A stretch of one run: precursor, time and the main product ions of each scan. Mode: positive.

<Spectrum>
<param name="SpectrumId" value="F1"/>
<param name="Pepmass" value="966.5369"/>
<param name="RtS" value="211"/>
<peak_mz>169.1148 263.1268 360.1841 361.1870 362.1894 381.2068 409.2026 410.2058 459.2560 480.2786 508.2740 509.2771 607.3446 608.3474</peak_mz>
<height>3 16 100 22 3 6 17 4 3 5 21 6 8 3</height>
</Spectrum>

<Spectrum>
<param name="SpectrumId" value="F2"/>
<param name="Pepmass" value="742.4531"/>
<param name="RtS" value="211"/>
<peak_mz>155.0616 183.1316 211.1285 231.1559 284.1281 302.1397 324.2189 399.1970 441.3026 442.3062 484.2887 512.2841 625.3710 742.4521</peak_mz>
<height>47 78 100 33 25 25 44 28 88 24 27 30 31 35</height>
</Spectrum>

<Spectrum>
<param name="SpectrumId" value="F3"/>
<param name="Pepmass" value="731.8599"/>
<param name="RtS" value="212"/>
<peak_mz>70.0362 166.0670 209.0760 217.1181 226.1402 245.1148 263.1265 264.1297 326.1625 340.1239 360.1845 389.2124 714.3837 715.3864</peak_mz>
<height>8 10 5 16 23 4 100 18 5 9 4 4 14 6</height>
</Spectrum>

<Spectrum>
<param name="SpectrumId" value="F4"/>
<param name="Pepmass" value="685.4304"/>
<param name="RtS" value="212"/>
<peak_mz>70.0362 86.0695 183.1315 185.1471 211.1284 213.1438 231.1558 245.1150 324.2189 404.7204 441.3021 461.2647 510.7997 511.3005</peak_mz>
<height>28 68 88 100 86 41 85 29 30 30 39 23 53 34</height>
</Spectrum>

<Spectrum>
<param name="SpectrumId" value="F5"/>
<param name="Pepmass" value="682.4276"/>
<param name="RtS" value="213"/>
<peak_mz>86.0695 183.1316 185.1475 211.1283 213.1440 229.1402 231.1560 324.2194 441.3022 461.2649 510.8004 511.3014 567.3441 567.8442</peak_mz>
<height>59 52 89 66 45 69 100 31 51 33 85 57 46 37</height>
</Spectrum>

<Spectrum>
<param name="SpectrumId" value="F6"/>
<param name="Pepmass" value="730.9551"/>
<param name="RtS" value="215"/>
<peak_mz>70.0361 169.1149 197.1120 211.1283 231.1557 263.1264 310.2024 360.1839 510.8001 559.3280 559.8293 615.8704 616.3738 730.9543</peak_mz>
<height>17 100 75 17 26 20 20 20 19 29 20 31 26 43</height>
</Spectrum>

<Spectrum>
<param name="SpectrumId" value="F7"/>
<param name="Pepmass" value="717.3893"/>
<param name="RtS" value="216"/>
<peak_mz>169.1144 189.0694 245.0998 310.1299 342.1725 381.2065 409.2023 410.2053 455.2610 480.2780 508.2743 509.2780 583.3229 584.3256</peak_mz>
<height>22 18 100 18 15 27 61 14 18 15 49 15 51 21</height>
</Spectrum>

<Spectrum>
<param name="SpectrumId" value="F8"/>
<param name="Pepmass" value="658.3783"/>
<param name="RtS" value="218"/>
<peak_mz>70.0361 120.0573 211.1287 217.1182 245.0999 246.1033 342.1724 427.2654 455.2609 472.2874 486.2684 583.3229 584.3246 638.3518</peak_mz>
<height>11 11 8 9 100 13 21 11 22 13 8 38 14 9</height>
</Spectrum>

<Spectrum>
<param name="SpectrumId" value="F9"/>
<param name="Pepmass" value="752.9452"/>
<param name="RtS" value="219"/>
<peak_mz>70.0363 195.0961 197.1118 211.1284 263.1267 264.1300 308.1870 360.1840 361.1872 362.1901 459.2556 537.3027 638.3520 751.4377</peak_mz>
<height>3 3 3 3 36 6 3 100 24 3 3 2 4 6</height>
</Spectrum>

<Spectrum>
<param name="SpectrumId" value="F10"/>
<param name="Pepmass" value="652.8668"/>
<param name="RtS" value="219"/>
<peak_mz>116.0470 169.1146 227.0884 245.1058 310.1296 342.1726 381.2062 409.2024 410.2054 455.2610 480.2776 508.2738 583.3227 584.3257</peak_mz>
<height>37 60 25 23 41 51 56 100 25 50 23 71 73 24</height>
</Spectrum>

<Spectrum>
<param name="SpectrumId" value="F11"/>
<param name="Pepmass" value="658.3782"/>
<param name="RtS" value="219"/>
<peak_mz>70.0364 120.0572 183.1314 211.1281 217.1180 245.1001 246.1031 342.1724 427.2641 455.2599 472.2878 583.3235 584.3254 638.3512</peak_mz>
<height>12 11 8 10 10 100 14 24 10 22 11 37 15 9</height>
</Spectrum>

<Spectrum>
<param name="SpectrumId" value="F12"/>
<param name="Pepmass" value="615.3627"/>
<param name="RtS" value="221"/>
<peak_mz>70.0361 116.0468 120.0575 183.1314 211.1286 217.1180 226.1045 227.0881 245.1150 342.1727 427.2651 455.2612 583.3231 584.3250</peak_mz>
<height>31 88 44 33 38 33 37 47 41 100 34 72 84 32</height>
</Spectrum>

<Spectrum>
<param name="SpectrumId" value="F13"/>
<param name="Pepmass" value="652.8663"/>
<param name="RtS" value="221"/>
<peak_mz>70.0361 116.0469 120.0572 169.1147 227.0876 245.1028 310.1296 342.1723 381.2067 409.2016 455.2614 508.2740 583.3237 584.3248</peak_mz>
<height>33 60 34 77 46 53 49 79 60 100 66 73 75 40</height>
</Spectrum>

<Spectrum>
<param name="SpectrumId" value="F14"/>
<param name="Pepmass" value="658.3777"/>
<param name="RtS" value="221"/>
<peak_mz>70.0363 120.0577 183.1320 211.1290 245.1001 246.1022 342.1737 360.1826 427.2633 455.2607 472.2864 583.3235 584.3246 638.3530</peak_mz>
<height>14 15 13 14 100 13 22 13 11 22 10 35 12 10</height>
</Spectrum>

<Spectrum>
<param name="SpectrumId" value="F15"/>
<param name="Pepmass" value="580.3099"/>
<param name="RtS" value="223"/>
<peak_mz>70.0363 86.0694 118.0631 167.0628 169.1146 170.1175 195.0596 197.1112 213.0718 231.1557 263.1256 338.1265 424.2076 500.2831</peak_mz>
<height>37 70 31 20 100 16 24 23 19 44 31 18 34 22</height>
</Spectrum>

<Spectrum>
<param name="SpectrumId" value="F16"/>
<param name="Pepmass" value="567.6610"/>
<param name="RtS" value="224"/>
<peak_mz>70.0361 86.0696 118.0630 169.1148 170.1176 183.1314 197.1117 231.1558 338.1266 404.7209 409.2030 437.1983 510.7996 511.3012</peak_mz>
<height>20 30 15 100 12 16 29 30 40 13 32 36 18 13</height>
</Spectrum>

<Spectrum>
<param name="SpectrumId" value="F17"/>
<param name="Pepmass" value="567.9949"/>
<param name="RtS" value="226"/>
<peak_mz>70.0363 86.0697 118.0632 169.1147 170.1182 183.1312 197.1119 231.1556 338.1258 404.7194 409.2022 437.1982 510.7997 511.3002</peak_mz>
<height>22 28 14 100 13 21 29 27 41 11 29 36 20 13</height>
</Spectrum>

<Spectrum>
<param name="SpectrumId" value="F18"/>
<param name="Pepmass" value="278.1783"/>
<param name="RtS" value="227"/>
<peak_mz>91.0278 105.0449 117.0463 155.0651 178.0594 179.0666 191.0681 192.0737 203.0689 204.0762 205.0846 218.0936 233.1176 278.1778</peak_mz>
<height>46 55 61 39 31 38 100 30 35 38 55 65 69 28</height>
</Spectrum>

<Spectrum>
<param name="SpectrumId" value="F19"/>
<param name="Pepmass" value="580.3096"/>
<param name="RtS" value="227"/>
<peak_mz>70.0360 86.0693 110.0466 118.0628 129.0796 169.1147 183.1311 195.0596 197.1121 213.0720 231.1559 263.1255 424.2051 500.2849</peak_mz>
<height>58 78 22 32 22 100 21 21 26 22 43 70 33 22</height>
</Spectrum>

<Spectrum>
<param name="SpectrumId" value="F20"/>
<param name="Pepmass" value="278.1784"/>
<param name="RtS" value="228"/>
<peak_mz>91.0279 105.0450 117.0463 155.0654 178.0592 179.0668 191.0682 192.0740 203.0694 204.0766 205.0845 218.0934 233.1176 278.1783</peak_mz>
<height>45 55 62 37 32 37 100 26 35 36 55 69 68 26</height>
</Spectrum>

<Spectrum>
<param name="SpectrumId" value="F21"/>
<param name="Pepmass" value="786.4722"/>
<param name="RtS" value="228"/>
<peak_mz>70.0362 86.0694 183.1315 211.1285 231.1558 280.1539 324.2188 393.2430 421.2396 441.3020 478.2626 552.3190 566.3177 615.3453</peak_mz>
<height>23 51 49 49 100 28 31 43 30 57 45 22 29 23</height>
</Spectrum>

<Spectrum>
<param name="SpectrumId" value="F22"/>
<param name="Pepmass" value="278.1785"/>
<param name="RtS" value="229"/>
<peak_mz>91.0278 105.0451 117.0464 129.0476 155.0648 178.0593 179.0669 191.0682 192.0735 203.0688 204.0760 205.0840 218.0934 233.1176</peak_mz>
<height>54 58 68 25 38 33 39 100 30 30 38 46 66 65</height>
</Spectrum>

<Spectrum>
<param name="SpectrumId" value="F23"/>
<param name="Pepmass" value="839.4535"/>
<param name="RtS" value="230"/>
<peak_mz>169.1144 227.0880 263.1290 310.1303 381.2065 409.2024 410.2056 480.2777 489.2343 508.2736 509.2768 583.3231 584.3254 607.3440</peak_mz>
<height>22 23 16 19 35 89 18 25 30 100 32 54 17 39</height>
</Spectrum>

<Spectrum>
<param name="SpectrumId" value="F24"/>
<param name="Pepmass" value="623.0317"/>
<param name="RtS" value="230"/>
<peak_mz>189.0697 331.9447 351.9514 393.9640 413.9715 415.9663 455.9828 457.9791 475.9902 477.9858 540.0038 541.0068 558.0150 623.0317</peak_mz>
<height>9 13 8 23 15 13 21 6 23 41 100 11 33 95</height>
</Spectrum>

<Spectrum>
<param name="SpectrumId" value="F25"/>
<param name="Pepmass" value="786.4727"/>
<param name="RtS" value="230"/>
<peak_mz>70.0361 86.0698 183.1314 189.0698 211.1283 229.1411 231.1555 324.2182 360.1833 393.2441 421.2395 441.3019 478.2614 566.3171</peak_mz>
<height>45 63 71 69 75 44 100 36 59 40 41 60 40 36</height>
</Spectrum>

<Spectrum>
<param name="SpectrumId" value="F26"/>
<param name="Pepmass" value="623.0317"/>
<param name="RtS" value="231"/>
<peak_mz>189.0694 289.9324 331.9445 351.9521 393.9645 413.9709 415.9670 455.9831 475.9898 477.9856 540.0037 541.0063 558.0142 623.0318</peak_mz>
<height>10 9 13 10 27 16 15 20 24 40 100 10 32 96</height>
</Spectrum>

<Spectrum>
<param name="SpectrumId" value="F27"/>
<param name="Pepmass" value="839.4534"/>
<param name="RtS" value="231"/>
<peak_mz>169.1140 189.0697 227.0871 263.1277 381.2065 409.2013 480.2786 489.2343 508.2737 509.2791 528.2363 583.3219 584.3235 607.3438</peak_mz>
<height>30 25 28 31 33 93 27 28 100 24 23 45 22 35</height>
</Spectrum>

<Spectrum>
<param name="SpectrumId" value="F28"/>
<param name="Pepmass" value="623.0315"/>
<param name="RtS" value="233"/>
<peak_mz>189.0695 289.9321 331.9453 351.9519 393.9637 413.9710 415.9661 455.9827 475.9892 477.9855 540.0035 541.0062 558.0146 623.0314</peak_mz>
<height>10 8 14 10 25 17 14 22 24 41 100 10 34 92</height>
</Spectrum>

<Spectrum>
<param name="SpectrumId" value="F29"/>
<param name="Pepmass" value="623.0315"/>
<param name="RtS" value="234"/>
<peak_mz>289.9317 331.9444 351.9514 393.9638 413.9713 415.9659 455.9828 457.9795 475.9895 477.9854 540.0042 541.0077 558.0148 623.0316</peak_mz>
<height>8 14 10 25 15 15 21 6 24 39 100 10 34 96</height>
</Spectrum>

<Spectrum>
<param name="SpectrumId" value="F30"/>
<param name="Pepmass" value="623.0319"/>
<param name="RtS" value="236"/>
<peak_mz>289.9318 331.9449 351.9517 393.9638 413.9713 415.9665 455.9826 457.9784 475.9896 477.9858 540.0039 541.0057 558.0150 623.0316</peak_mz>
<height>8 14 10 25 16 16 23 7 25 41 100 10 35 94</height>
</Spectrum>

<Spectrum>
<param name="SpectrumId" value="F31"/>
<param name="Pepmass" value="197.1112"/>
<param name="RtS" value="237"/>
<peak_mz>70.0358 72.0522 98.0342 98.9503 100.0499 110.0467 116.9638 124.0889 125.0916 153.0465 154.0533 155.0582 169.1152 197.1098</peak_mz>
<height>42 13 71 19 9 13 10 44 10 19 100 12 30 38</height>
</Spectrum>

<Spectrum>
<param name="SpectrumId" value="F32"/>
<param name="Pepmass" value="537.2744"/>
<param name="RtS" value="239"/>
<peak_mz>70.0360 84.0536 110.0467 120.0571 129.0793 136.0541 169.1154 171.0564 197.1113 217.1174 226.1396 263.1264 264.1294 389.1771</peak_mz>
<height>42 18 17 40 41 18 31 18 23 21 30 100 23 19</height>
</Spectrum>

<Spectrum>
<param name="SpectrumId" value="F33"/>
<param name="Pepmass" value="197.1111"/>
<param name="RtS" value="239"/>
<peak_mz>70.0365 72.0520 98.0341 98.9497 116.9613 124.0890 126.0097 130.9782 132.9371 141.1173 153.0454 154.0527 169.1138 197.1102</peak_mz>
<height>45 12 61 38 19 43 9 10 13 11 24 100 23 38</height>
</Spectrum>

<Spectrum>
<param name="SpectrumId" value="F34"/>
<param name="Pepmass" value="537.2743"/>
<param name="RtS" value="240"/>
<peak_mz>70.0356 84.0538 120.0576 129.0802 169.1141 197.1121 211.1314 217.1162 225.1487 226.1406 253.1445 263.1253 264.1288 386.2247</peak_mz>
<height>39 32 35 59 33 21 42 23 22 30 39 100 21 27</height>
</Spectrum>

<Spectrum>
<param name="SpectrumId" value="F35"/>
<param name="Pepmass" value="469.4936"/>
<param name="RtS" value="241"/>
<peak_mz>70.0364 84.0534 102.0300 110.0472 120.0566 129.0798 136.0546 166.0670 169.1146 217.1188 226.1395 231.1105 263.1255 266.1484</peak_mz>
<height>74 47 26 37 62 96 58 21 37 25 53 43 100 37</height>
</Spectrum>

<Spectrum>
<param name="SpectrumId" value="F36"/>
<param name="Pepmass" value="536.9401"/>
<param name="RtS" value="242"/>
<peak_mz>70.0359 86.0700 116.0473 120.0568 129.0791 136.0533 169.1145 226.1396 253.1445 263.1273 264.1307 526.2404 526.7426 535.2437</peak_mz>
<height>22 11 11 19 28 19 20 18 12 49 12 20 14 100</height>
</Spectrum>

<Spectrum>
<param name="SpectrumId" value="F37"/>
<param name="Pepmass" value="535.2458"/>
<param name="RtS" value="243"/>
<peak_mz>70.0358 263.1263 504.2256 504.7260 513.2323 513.7312 517.2348 520.2371 521.2453 521.7484 526.2399 526.7389 527.2393 535.2448</peak_mz>
<height>3 6 5 4 11 6 4 4 8 5 17 14 5 100</height>
</Spectrum>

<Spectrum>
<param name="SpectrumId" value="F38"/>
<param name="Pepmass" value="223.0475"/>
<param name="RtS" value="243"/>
<peak_mz>73.0184 91.0302 110.0484 169.0157 190.9833 191.9842 192.9782 194.9816 196.9593 207.0160 208.0160 208.9959 209.9955 210.9933</peak_mz>
<height>9 8 5 6 55 15 6 6 14 50 9 100 12 13</height>
</Spectrum>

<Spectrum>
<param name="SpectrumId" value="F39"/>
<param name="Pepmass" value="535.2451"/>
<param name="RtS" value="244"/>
<peak_mz>504.2283 504.7269 512.7386 513.2322 513.7335 517.2349 517.7331 520.2390 521.2460 521.7477 526.2393 526.7399 527.2390 535.2449</peak_mz>
<height>5 4 3 12 7 3 3 4 7 4 16 13 5 100</height>
</Spectrum>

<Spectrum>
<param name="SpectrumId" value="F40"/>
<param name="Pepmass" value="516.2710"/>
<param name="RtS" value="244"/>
<peak_mz>70.0362 136.0539 184.1882 185.1916 199.0910 209.1743 227.0880 233.0780 250.1053 278.1013 296.1135 307.0816 314.1254 397.1655</peak_mz>
<height>11 89 100 13 17 21 30 14 14 16 15 11 12 12</height>
</Spectrum>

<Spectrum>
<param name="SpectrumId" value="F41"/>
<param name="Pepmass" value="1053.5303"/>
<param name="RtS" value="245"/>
<peak_mz>535.2454 535.7471 536.2484 536.7484 995.4600 997.5012 1014.5224 1015.5260 1025.4689 1026.4739 1031.5477 1032.5500 1051.0195 1053.5300</peak_mz>
<height>67 40 13 4 4 5 8 4 6 3 13 8 3 100</height>
</Spectrum>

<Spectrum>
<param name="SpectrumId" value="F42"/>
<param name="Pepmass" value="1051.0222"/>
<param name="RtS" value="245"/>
<peak_mz>535.2455 535.7465 536.2477 996.5101 997.4979 998.4988 1013.5349 1014.5240 1015.5249 1025.4703 1031.5476 1032.5507 1033.5533 1051.0225</peak_mz>
<height>100 56 17 5 10 5 8 21 11 9 42 21 8 13</height>
</Spectrum>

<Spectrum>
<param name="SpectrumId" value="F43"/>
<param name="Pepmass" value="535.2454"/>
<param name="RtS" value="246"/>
<peak_mz>504.2271 504.7275 513.2322 513.7336 517.2351 517.7325 520.2397 520.7426 521.2476 521.7496 526.2388 526.7394 527.2402 535.2449</peak_mz>
<height>5 4 12 7 4 3 4 3 8 4 18 14 5 100</height>
</Spectrum>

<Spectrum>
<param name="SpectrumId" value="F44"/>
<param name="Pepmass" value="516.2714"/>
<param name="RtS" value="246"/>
<peak_mz>136.0538 137.0573 184.1880 185.1917 199.0904 209.1746 227.0878 233.0774 250.1047 261.0738 278.1015 296.1133 314.1244 397.1649</peak_mz>
<height>93 11 100 14 20 15 32 14 14 10 19 14 15 11</height>
</Spectrum>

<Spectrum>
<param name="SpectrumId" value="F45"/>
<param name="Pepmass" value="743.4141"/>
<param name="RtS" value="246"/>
<peak_mz>145.0804 182.0995 183.1020 209.1165 223.1330 234.0981 251.1298 253.1449 382.2290 432.2485 433.2516 449.2747 563.3456 565.3587</peak_mz>
<height>14 100 17 16 21 15 44 18 13 36 12 12 19 15</height>
</Spectrum>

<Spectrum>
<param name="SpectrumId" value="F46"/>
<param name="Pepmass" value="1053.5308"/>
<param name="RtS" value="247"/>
<peak_mz>535.2451 535.7474 536.2477 537.2420 995.4593 997.4918 1013.5338 1014.5226 1015.5277 1025.4664 1026.4735 1031.5472 1032.5510 1053.5286</peak_mz>
<height>62 37 14 3 3 4 3 7 4 5 3 11 7 100</height>
</Spectrum>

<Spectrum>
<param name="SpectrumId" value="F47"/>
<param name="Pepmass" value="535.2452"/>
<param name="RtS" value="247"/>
<peak_mz>136.0545 198.2054 263.1271 504.2274 504.7274 513.2324 513.7335 520.2401 521.2469 521.7504 526.2395 526.7383 527.2404 535.2450</peak_mz>
<height>4 4 5 6 5 13 9 5 8 4 17 14 6 100</height>
</Spectrum>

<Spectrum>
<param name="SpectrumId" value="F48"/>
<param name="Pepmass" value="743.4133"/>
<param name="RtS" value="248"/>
<peak_mz>145.0793 182.0998 183.1016 184.1144 209.1175 223.1326 234.0991 251.1296 253.1448 384.2444 432.2473 434.2590 563.3478 565.3617</peak_mz>
<height>14 100 16 11 14 15 14 33 33 14 27 12 14 21</height>
</Spectrum>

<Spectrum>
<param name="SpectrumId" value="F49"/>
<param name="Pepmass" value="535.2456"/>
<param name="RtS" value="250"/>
<peak_mz>70.0363 84.0537 120.0574 129.0797 136.0542 169.1142 226.1407 245.1143 263.1259 513.2314 521.2466 526.2388 526.7384 535.2460</peak_mz>
<height>25 11 16 21 13 19 17 13 35 14 10 28 16 100</height>
</Spectrum>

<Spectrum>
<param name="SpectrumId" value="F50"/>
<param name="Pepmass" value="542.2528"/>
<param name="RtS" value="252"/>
<peak_mz>511.2337 511.7356 519.7440 520.2396 520.7409 524.2418 527.2463 527.7476 528.2561 528.7546 533.2474 533.7478 534.2497 542.2526</peak_mz>
<height>5 4 2 11 7 3 4 2 7 4 17 12 6 100</height>
</Spectrum>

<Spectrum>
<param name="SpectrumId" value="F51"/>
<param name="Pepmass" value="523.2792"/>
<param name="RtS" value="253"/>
<peak_mz>87.0287 136.0539 137.0582 198.2047 199.0911 199.2085 227.0879 233.0779 250.1051 261.0746 278.1016 296.1134 314.1251 397.1656</peak_mz>
<height>8 82 8 100 17 15 24 11 14 9 17 9 13 10</height>
</Spectrum>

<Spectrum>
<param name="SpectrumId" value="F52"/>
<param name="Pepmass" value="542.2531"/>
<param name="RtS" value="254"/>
<peak_mz>511.2349 511.7339 520.2415 520.7413 521.2435 524.2411 527.2476 527.7487 528.2552 528.7559 533.2471 533.7478 534.2484 542.2525</peak_mz>
<height>4 3 11 6 3 3 4 3 5 4 17 14 5 100</height>
</Spectrum>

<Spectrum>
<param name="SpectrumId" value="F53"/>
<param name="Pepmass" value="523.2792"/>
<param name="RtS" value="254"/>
<peak_mz>70.0358 87.0288 136.0538 198.2049 199.0910 199.2087 227.0880 233.0776 250.1049 261.0740 278.1010 296.1131 314.1246 397.1650</peak_mz>
<height>11 12 93 100 18 18 30 15 12 10 16 14 13 10</height>
</Spectrum>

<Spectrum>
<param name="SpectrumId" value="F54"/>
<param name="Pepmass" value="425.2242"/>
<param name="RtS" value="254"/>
<peak_mz>110.0469 130.9793 148.9909 149.0352 163.0532 217.1033 245.1047 246.1081 259.0810 260.0834 313.1676 407.2110 408.2185 425.2238</peak_mz>
<height>1 2 2 1 1 1 1 3 13 2 1 6 2 100</height>
</Spectrum>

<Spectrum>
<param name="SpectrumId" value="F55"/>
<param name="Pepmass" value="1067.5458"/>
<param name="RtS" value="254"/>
<peak_mz>542.2530 542.7543 543.2558 543.7560 1009.4771 1011.5126 1028.5397 1029.5403 1039.4806 1040.4850 1045.5624 1046.5623 1065.5348 1067.5447</peak_mz>
<height>54 32 10 3 3 4 7 4 4 3 10 6 2 100</height>
</Spectrum>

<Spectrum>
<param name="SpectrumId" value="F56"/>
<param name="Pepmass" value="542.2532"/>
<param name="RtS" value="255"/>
<peak_mz>511.2342 511.7342 520.2397 520.7399 521.2408 524.2437 527.2469 527.7510 528.2534 528.7561 533.2467 533.7473 534.2474 542.2527</peak_mz>
<height>6 4 11 8 3 3 4 2 7 5 17 16 6 100</height>
</Spectrum>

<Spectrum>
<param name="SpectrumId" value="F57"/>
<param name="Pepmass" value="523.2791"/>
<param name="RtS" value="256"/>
<peak_mz>70.0361 136.0540 137.0567 198.2050 199.0909 199.2070 227.0880 233.0767 250.1043 278.1008 296.1137 314.1227 341.2711 397.1668</peak_mz>
<height>16 88 10 100 17 16 32 13 15 18 17 14 12 11</height>
</Spectrum>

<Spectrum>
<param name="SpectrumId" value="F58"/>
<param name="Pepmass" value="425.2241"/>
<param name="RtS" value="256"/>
<peak_mz>100.9654 110.0462 112.9677 120.0581 129.0794 130.9793 148.9911 167.0037 259.0813 333.1285 351.1450 393.9662 407.2139 425.2235</peak_mz>
<height>4 4 6 5 4 33 19 10 14 4 9 6 6 100</height>
</Spectrum>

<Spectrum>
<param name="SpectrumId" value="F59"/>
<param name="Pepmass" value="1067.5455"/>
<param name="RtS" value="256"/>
<peak_mz>127.0629 542.2540 542.7536 543.2553 543.7578 1011.5091 1027.5446 1028.5430 1029.5563 1039.4860 1040.4819 1045.5627 1046.5636 1067.5460</peak_mz>
<height>2 36 21 9 2 2 2 3 2 3 2 5 3 100</height>
</Spectrum>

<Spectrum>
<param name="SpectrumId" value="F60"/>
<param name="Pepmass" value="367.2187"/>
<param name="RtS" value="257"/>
<peak_mz>91.0279 105.0450 117.0462 129.0474 131.0630 143.0642 154.0571 155.0649 167.0664 169.0819 181.0830 193.0838 195.1000 221.0809</peak_mz>
<height>46 65 49 75 78 52 69 100 71 84 62 91 44 67</height>
</Spectrum>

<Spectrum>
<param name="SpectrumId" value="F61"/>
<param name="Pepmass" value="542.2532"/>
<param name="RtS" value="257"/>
<peak_mz>86.0687 129.0784 142.0653 171.0573 182.1010 211.1319 225.1485 235.1356 253.1471 263.1248 520.7367 533.2467 533.7446 542.2512</peak_mz>
<height>9 10 31 11 13 11 10 9 26 10 14 23 17 100</height>
</Spectrum>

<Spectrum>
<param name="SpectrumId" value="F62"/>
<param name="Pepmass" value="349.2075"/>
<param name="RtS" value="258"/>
<peak_mz>129.0474 131.0628 141.0486 143.0644 155.0646 157.0813 167.0666 168.0724 169.0822 181.0824 183.0984 195.0992 207.1005 209.1163</peak_mz>
<height>100 48 52 52 87 54 91 43 71 76 53 61 43 57</height>
</Spectrum>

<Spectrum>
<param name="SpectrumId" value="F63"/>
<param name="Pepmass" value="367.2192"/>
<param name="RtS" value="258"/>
<peak_mz>91.0279 105.0450 117.0463 129.0473 131.0634 141.0488 143.0643 154.0574 155.0649 167.0663 169.0821 181.0831 193.0840 221.0807</peak_mz>
<height>52 64 47 68 62 45 48 63 100 75 64 63 80 49</height>
</Spectrum>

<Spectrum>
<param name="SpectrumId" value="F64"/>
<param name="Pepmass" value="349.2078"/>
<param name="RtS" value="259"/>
<peak_mz>117.0458 129.0479 141.0484 143.0640 155.0650 156.0716 157.0813 167.0657 168.0723 169.0809 181.0827 183.0989 195.1000 209.1152</peak_mz>
<height>39 73 44 69 94 38 39 86 35 66 100 47 49 45</height>
</Spectrum>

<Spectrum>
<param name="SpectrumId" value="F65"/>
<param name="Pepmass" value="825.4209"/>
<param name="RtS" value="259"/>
<peak_mz>182.0995 184.1144 209.1158 223.1334 234.0980 251.1297 252.1307 253.1457 382.2300 432.2485 433.2526 563.3457 564.3499 565.3613</peak_mz>
<height>88 29 22 30 24 100 23 43 25 71 26 59 23 46</height>
</Spectrum>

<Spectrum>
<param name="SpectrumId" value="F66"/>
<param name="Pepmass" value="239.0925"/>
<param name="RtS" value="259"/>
<peak_mz>98.9500 128.0383 129.0470 148.9916 153.0491 154.0565 155.0625 165.0499 167.0659 178.0592 179.0668 193.0831 203.0702 221.0785</peak_mz>
<height>29 14 17 16 66 75 23 33 17 100 22 61 16 14</height>
</Spectrum>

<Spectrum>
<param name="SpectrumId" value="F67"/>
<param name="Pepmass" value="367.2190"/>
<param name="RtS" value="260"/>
<peak_mz>91.0279 105.0449 117.0460 129.0470 131.0631 141.0484 143.0640 155.0653 157.0807 167.0659 169.0817 181.0824 193.0841 195.0990</peak_mz>
<height>57 67 58 82 84 53 54 100 48 79 63 57 63 49</height>
</Spectrum>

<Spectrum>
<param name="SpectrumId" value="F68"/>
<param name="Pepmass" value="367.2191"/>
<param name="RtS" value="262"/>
<peak_mz>91.0279 105.0448 117.0466 129.0477 131.0634 143.0642 155.0647 169.0814 181.0825 183.0980 193.0840 195.1001 197.1141 209.1162</peak_mz>
<height>51 100 47 69 80 63 82 50 88 43 47 45 43 46</height>
</Spectrum>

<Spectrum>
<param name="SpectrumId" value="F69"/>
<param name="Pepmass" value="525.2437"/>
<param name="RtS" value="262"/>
<peak_mz>70.0366 110.0460 120.0572 129.0786 136.0547 143.0601 171.0569 198.2084 199.0909 212.2232 227.0872 233.0776 407.2133 408.2150</peak_mz>
<height>10 5 6 5 14 3 4 3 6 14 6 5 100 22</height>
</Spectrum>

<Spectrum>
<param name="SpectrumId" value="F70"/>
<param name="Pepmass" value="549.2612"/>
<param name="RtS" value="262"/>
<peak_mz>518.2412 518.7430 526.7517 527.2485 527.7501 531.2505 534.2563 534.7593 535.2641 535.7655 540.2563 540.7563 541.2562 549.2607</peak_mz>
<height>4 4 2 11 6 4 4 3 6 5 15 13 6 100</height>
</Spectrum>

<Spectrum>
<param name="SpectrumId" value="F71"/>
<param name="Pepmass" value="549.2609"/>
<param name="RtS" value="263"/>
<peak_mz>518.2446 518.7433 527.2485 527.7495 528.2487 531.2485 531.7487 534.2536 535.2630 535.7666 540.2551 540.7557 541.2554 549.2609</peak_mz>
<height>5 4 11 7 3 3 3 3 7 4 15 13 6 100</height>
</Spectrum>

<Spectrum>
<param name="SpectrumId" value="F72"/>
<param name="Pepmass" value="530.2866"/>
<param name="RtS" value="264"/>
<peak_mz>70.0369 136.0536 137.0578 199.0901 212.2215 213.2248 227.0877 233.0779 237.2063 250.1049 278.1010 296.1136 314.1237 397.1660</peak_mz>
<height>11 87 10 16 100 19 30 17 10 12 19 12 16 12</height>
</Spectrum>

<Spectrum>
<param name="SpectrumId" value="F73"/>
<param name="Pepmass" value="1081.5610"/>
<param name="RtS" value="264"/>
<peak_mz>549.2607 549.7616 550.2625 550.7645 1023.4896 1025.5409 1042.5621 1043.5587 1053.4993 1054.5051 1059.5754 1060.5776 1061.5817 1081.5605</peak_mz>
<height>48 32 12 4 3 3 7 4 5 3 11 5 3 100</height>
</Spectrum>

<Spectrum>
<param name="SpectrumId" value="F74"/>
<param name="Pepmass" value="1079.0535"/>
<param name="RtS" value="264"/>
<peak_mz>549.2619 549.7628 550.2625 550.7635 1024.5468 1025.5254 1041.5664 1042.5562 1043.5551 1053.5002 1059.5790 1060.5808 1061.5840 1079.0531</peak_mz>
<height>100 53 21 6 6 10 7 22 14 9 42 25 8 14</height>
</Spectrum>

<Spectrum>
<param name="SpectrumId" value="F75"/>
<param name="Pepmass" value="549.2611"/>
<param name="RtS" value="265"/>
<peak_mz>518.2432 518.7437 527.2484 527.7498 531.2515 531.7483 534.2557 534.7570 535.2635 535.7634 540.2552 540.7552 541.2559 549.2607</peak_mz>
<height>5 4 11 8 3 3 4 3 7 3 17 14 7 100</height>
</Spectrum>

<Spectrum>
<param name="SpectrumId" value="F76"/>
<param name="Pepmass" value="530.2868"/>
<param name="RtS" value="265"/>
<peak_mz>70.0358 136.0538 199.0911 212.2212 213.2245 227.0877 233.0804 237.2061 250.1050 261.0724 278.1012 296.1150 314.1262 397.1677</peak_mz>
<height>13 93 15 100 17 25 12 13 12 10 15 11 14 11</height>
</Spectrum>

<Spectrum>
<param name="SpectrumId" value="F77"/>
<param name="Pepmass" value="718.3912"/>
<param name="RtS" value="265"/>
<peak_mz>70.0359 86.0693 102.0297 115.0629 136.0536 226.1035 226.2010 227.1057 231.0840 328.2390 356.2348 389.1730 540.7684 718.3893</peak_mz>
<height>18 23 37 80 77 100 26 19 17 29 56 17 24 27</height>
</Spectrum>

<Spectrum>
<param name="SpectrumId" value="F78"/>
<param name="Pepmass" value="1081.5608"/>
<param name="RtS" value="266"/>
<peak_mz>549.2613 549.7620 550.2618 550.7657 551.2614 1023.4875 1025.5298 1042.5518 1043.5586 1053.4988 1054.4995 1059.5790 1060.5779 1081.5602</peak_mz>
<height>48 29 10 3 3 3 4 6 3 5 3 8 5 100</height>
</Spectrum>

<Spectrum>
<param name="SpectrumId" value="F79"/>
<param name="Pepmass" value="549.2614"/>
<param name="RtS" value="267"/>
<peak_mz>229.1397 518.2428 518.7412 527.2479 527.7507 531.2496 531.7509 534.2546 535.2604 535.7616 540.2536 540.7558 541.2562 549.2601</peak_mz>
<height>3 5 6 12 10 4 3 4 10 5 17 16 7 100</height>
</Spectrum>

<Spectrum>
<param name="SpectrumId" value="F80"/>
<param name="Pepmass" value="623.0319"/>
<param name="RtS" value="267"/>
<peak_mz>289.9326 331.9441 351.9516 393.9647 413.9706 415.9675 455.9829 457.9795 475.9902 477.9855 540.0041 541.0070 558.0149 623.0314</peak_mz>
<height>6 12 9 23 15 14 21 6 23 41 100 10 35 95</height>
</Spectrum>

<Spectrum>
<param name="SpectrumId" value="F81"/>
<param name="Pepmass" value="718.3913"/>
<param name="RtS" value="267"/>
<peak_mz>70.0360 86.0691 102.0297 115.0625 136.0538 226.1034 226.2015 231.0835 249.1454 328.2401 356.2350 540.7695 549.2584 718.3938</peak_mz>
<height>22 18 47 70 81 100 28 17 17 24 48 17 22 24</height>
</Spectrum>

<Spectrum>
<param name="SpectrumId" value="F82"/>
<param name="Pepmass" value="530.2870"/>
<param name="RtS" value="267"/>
<peak_mz>70.0358 115.0630 120.0565 129.0809 136.0538 155.0632 171.0581 199.0920 212.0865 212.2209 213.2246 227.0866 237.2091 278.1615</peak_mz>
<height>24 15 19 16 74 21 19 21 15 100 18 44 15 14</height>
</Spectrum>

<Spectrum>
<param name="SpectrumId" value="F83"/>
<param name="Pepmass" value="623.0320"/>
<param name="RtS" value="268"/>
<peak_mz>289.9317 331.9444 351.9520 393.9640 413.9711 415.9669 455.9834 457.9787 475.9900 477.9856 540.0040 541.0057 558.0153 623.0317</peak_mz>
<height>9 15 9 25 16 14 21 7 25 38 100 10 35 88</height>
</Spectrum>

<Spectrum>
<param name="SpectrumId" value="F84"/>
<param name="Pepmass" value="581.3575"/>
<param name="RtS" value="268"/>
<peak_mz>136.0897 143.0641 145.0799 157.0810 164.0880 181.0829 182.0995 183.1017 209.1160 223.1330 234.0973 251.1293 252.1318 432.2471</peak_mz>
<height>20 15 17 13 11 17 100 20 27 34 12 42 12 19</height>
</Spectrum>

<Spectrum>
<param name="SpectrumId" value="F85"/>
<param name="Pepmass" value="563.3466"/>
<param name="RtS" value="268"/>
<peak_mz>131.0630 136.0908 143.0634 145.0803 157.0803 181.0833 182.0995 183.1011 195.0996 209.1166 223.1326 234.0977 251.1299 432.2479</peak_mz>
<height>19 23 23 29 20 22 100 25 19 43 57 24 64 35</height>
</Spectrum>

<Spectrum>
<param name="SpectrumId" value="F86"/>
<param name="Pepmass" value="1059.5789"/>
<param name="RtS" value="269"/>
<peak_mz>212.2207 227.0887 603.3401 782.4704 1007.5182 1023.5628 1024.5466 1025.5273 1026.5278 1041.5634 1042.5557 1043.5532 1044.5524 1059.5814</peak_mz>
<height>13 12 23 15 11 13 21 56 36 27 95 47 30 100</height>
</Spectrum>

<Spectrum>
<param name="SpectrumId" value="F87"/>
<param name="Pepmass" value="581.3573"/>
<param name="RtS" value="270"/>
<peak_mz>119.0620 136.0901 143.0643 145.0803 157.0809 164.0876 181.0827 182.0991 183.1013 209.1161 223.1330 234.0971 251.1294 432.2479</peak_mz>
<height>12 20 15 16 13 16 15 100 20 27 35 11 41 18</height>
</Spectrum>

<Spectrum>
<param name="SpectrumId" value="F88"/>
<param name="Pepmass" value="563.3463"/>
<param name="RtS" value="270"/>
<peak_mz>136.0907 143.0641 145.0801 157.0814 171.0966 181.0823 182.0994 183.1010 195.0998 209.1163 223.1335 234.0981 251.1292 432.2473</peak_mz>
<height>19 25 27 19 17 21 100 23 16 31 42 22 56 28</height>
</Spectrum>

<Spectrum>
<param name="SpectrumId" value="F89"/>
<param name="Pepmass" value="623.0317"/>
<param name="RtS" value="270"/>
<peak_mz>289.9327 331.9446 351.9517 393.9638 413.9708 415.9665 455.9821 457.9791 475.9900 477.9858 540.0040 541.0059 558.0150 623.0314</peak_mz>
<height>7 13 10 25 15 14 20 7 23 37 100 10 33 87</height>
</Spectrum>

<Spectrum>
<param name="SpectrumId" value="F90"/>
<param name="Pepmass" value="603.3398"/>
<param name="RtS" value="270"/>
<peak_mz>182.0992 204.0827 288.1456 330.1594 378.2346 380.2128 381.2163 382.2277 383.2305 422.2243 511.2739 512.2784 585.3290 603.3391</peak_mz>
<height>7 12 24 14 9 80 23 33 6 9 36 11 9 100</height>
</Spectrum>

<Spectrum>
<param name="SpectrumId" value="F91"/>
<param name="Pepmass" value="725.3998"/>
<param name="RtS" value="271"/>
<peak_mz>70.0363 86.0694 102.0300 115.0626 136.0536 198.1062 226.1030 231.0827 240.2176 342.2554 370.2517 389.1743 540.7696 725.3972</peak_mz>
<height>18 27 37 76 77 22 100 18 32 39 57 18 20 31</height>
</Spectrum>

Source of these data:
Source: Staphylococcus sp.
MS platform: impact HD
Sample: extract: SPE HLB, 100% MeOH elution; medium: TSB; setting: human skin isolate; material: culture extract of skin isolate
Title: Human Skin Microbiome Isolates
Keywords: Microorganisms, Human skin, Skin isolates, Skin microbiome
